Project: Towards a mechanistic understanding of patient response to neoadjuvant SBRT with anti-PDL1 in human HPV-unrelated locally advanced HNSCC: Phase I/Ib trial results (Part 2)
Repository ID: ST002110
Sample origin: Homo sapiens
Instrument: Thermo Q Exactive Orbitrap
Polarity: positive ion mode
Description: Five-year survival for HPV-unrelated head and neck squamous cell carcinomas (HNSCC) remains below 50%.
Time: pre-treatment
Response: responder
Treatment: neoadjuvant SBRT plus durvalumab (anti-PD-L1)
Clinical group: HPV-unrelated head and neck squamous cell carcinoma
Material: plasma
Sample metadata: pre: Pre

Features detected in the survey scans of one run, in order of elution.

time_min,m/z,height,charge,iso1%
2.70,568.339,4.2e4,1,31
2.70,544.339,2.5e4,1,24
2.70,590.321,9.5e3,1,37
2.70,822.537,4.1e3,-,-
2.70,199.015,2.6e3,-,-
2.70,188.978,2.2e3,-,-
2.70,793.053,2.2e3,-,-
2.70,240.232,1.3e3,-,-
2.70,103.076,1.2e3,-,-
2.71,183.010,7.7e3,-,-
2.71,794.059,4.0e3,-,-
2.71,133.033,3.1e3,-,-
2.71,172.103,1.8e3,-,-
2.71,754.592,1.5e3,-,-
2.71,857.584,1.5e3,-,-
2.71,848.541,1.5e3,-,-
2.72,111.020,6.9e4,-,-
2.72,132.531,1.8e4,-,-
2.72,84.057,1.7e4,-,-
2.72,770.061,3.8e3,-,-
2.72,784.076,3.8e3,-,-
2.72,717.590,3.3e3,-,-
2.72,742.062,2.7e3,-,-
2.72,283.263,2.6e3,-,-
2.72,817.590,2.6e3,-,-
2.72,132.102,1.9e3,-,-
2.72,108.081,1.9e3,-,-
2.72,820.619,1.8e3,-,-
2.72,182.154,1.6e3,-,-
2.72,78.031,1.2e3,-,-
2.73,355.281,1.0e4,-,-
2.73,217.979,9.1e3,-,-
2.73,796.525,8.1e3,-,-
2.73,399.308,6.7e3,1,27
2.73,833.649,4.8e3,-,-
2.73,798.537,4.0e3,-,-
2.73,157.988,3.7e3,-,-
2.73,112.519,3.5e3,-,-
2.73,820.524,3.1e3,-,-
2.73,838.629,2.6e3,-,-
2.73,756.077,2.5e3,-,-
2.73,742.535,2.3e3,-,-
2.73,98.961,2.0e3,-,-
2.73,151.131,1.7e3,-,-
2.73,93.057,1.4e3,-,-
2.75,570.456,4.5e3,-,-
2.75,816.587,3.7e3,-,-
2.75,743.068,2.5e3,-,-
2.75,707.540,2.5e3,-,-
2.75,738.506,2.2e3,-,-
2.76,105.953,3.6e4,-,-
2.76,796.582,8.0e3,-,-
2.76,526.430,7.0e3,1,37
2.76,689.558,5.4e3,1,50
2.76,120.025,4.7e3,-,-
2.76,744.587,4.2e3,-,-
2.76,333.299,3.7e3,-,-
2.76,746.603,3.6e3,-,-
2.76,862.509,3.1e3,-,-
2.76,771.572,2.9e3,-,-
2.76,224.988,2.8e3,-,-
2.76,184.069,2.8e3,-,-
2.76,614.483,2.6e3,-,-
2.76,764.521,2.2e3,-,-
2.76,718.571,1.7e3,-,-
2.76,750.541,1.1e3,-,-
2.76,81.045,4.4e4,-,-
2.76,482.404,8.1e3,-,-
2.76,487.360,3.2e3,-,-
2.76,779.540,2.4e3,-,-
2.76,745.622,2.4e3,-,-
2.76,779.070,1.5e3,-,-
2.76,184.112,1.4e3,-,-
2.76,181.930,1.2e3,-,-
2.77,811.666,2.3e4,1,52
2.77,181.014,1.9e4,1,10
2.77,215.983,1.4e4,-,-
2.77,799.668,8.4e3,-,-
2.77,208.015,4.6e3,-,-
2.77,175.954,3.2e3,-,-
2.77,753.053,2.9e3,2,123
2.77,834.653,2.6e3,-,-
2.77,356.285,2.4e3,-,-
2.77,754.564,2.3e3,-,-
2.77,333.334,2.3e3,-,-
2.77,768.076,2.2e3,-,-
2.77,476.274,1.9e3,-,-
2.77,130.050,1.9e3,-,-
2.77,429.372,1.7e3,-,-
2.78,703.574,1.9e5,-,-
2.78,760.583,1.6e5,1,44
2.78,786.600,1.3e5,1,44
2.78,808.583,9.0e4,-,-
2.78,139.988,5.3e4,-,-
2.78,732.553,4.5e4,1,54
2.78,812.612,3.0e4,1,40
2.78,731.605,2.4e4,-,-
2.78,468.308,2.0e4,1,26
2.78,207.017,1.1e4,-,-
2.78,772.584,1.1e4,1,37
